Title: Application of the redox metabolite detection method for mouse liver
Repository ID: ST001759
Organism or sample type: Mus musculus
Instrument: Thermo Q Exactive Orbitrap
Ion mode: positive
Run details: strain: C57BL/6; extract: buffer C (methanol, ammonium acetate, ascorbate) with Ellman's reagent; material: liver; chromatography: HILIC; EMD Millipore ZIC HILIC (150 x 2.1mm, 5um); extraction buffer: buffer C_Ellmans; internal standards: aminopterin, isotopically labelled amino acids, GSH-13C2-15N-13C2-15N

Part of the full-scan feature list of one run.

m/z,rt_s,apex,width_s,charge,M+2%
118.086,82,3.5e4,20,-,-
285.200,82,3.3e4,17,-,-
463.146,84,4.3e4,11,-,-
121.040,84,3.9e4,45,-,-
208.191,84,3.7e4,66,-,-
107.070,84,3.7e4,18,-,-
241.154,85,4.0e4,21,-,-
240.180,85,3.9e4,20,-,-
279.180,85,3.4e4,15,-,-
244.191,87,4.2e4,32,-,-
432.238,87,4.0e4,36,-,-
339.312,88,6.1e4,47,-,-
159.138,88,4.0e4,21,-,-
186.149,88,3.4e4,26,-,-
308.279,88,3.3e4,21,-,-
149.060,88,3.2e4,18,-,-
214.984,90,2.4e5,100,-,-
190.050,90,4.3e4,60,-,-
614.483,90,4.3e4,29,-,-
233.175,90,3.8e4,44,-,-
444.309,90,3.7e4,23,-,-
880.826,90,3.6e4,14,-,-
222.950,91,7.4e4,97,-,-
332.999,91,3.6e4,12,-,-
193.170,91,3.6e4,30,-,-
357.283,91,3.3e4,11,-,-
215.158,93,4.6e4,89,-,-
463.147,93,3.3e4,11,-,-
370.958,93,3.1e4,9,-,-
186.185,93,3.0e4,11,-,-
138.091,93,2.9e4,8,-,-
234.077,94,4.4e4,74,-,-
132.102,94,4.2e4,24,-,-
332.005,94,4.0e4,12,-,-
251.047,94,3.3e4,12,-,-
183.102,94,3.2e4,15,-,-
892.829,94,3.2e4,15,-,-
872.768,94,2.7e4,15,-,-
148.025,96,5.4e4,75,-,-
214.180,96,4.9e4,71,-,-
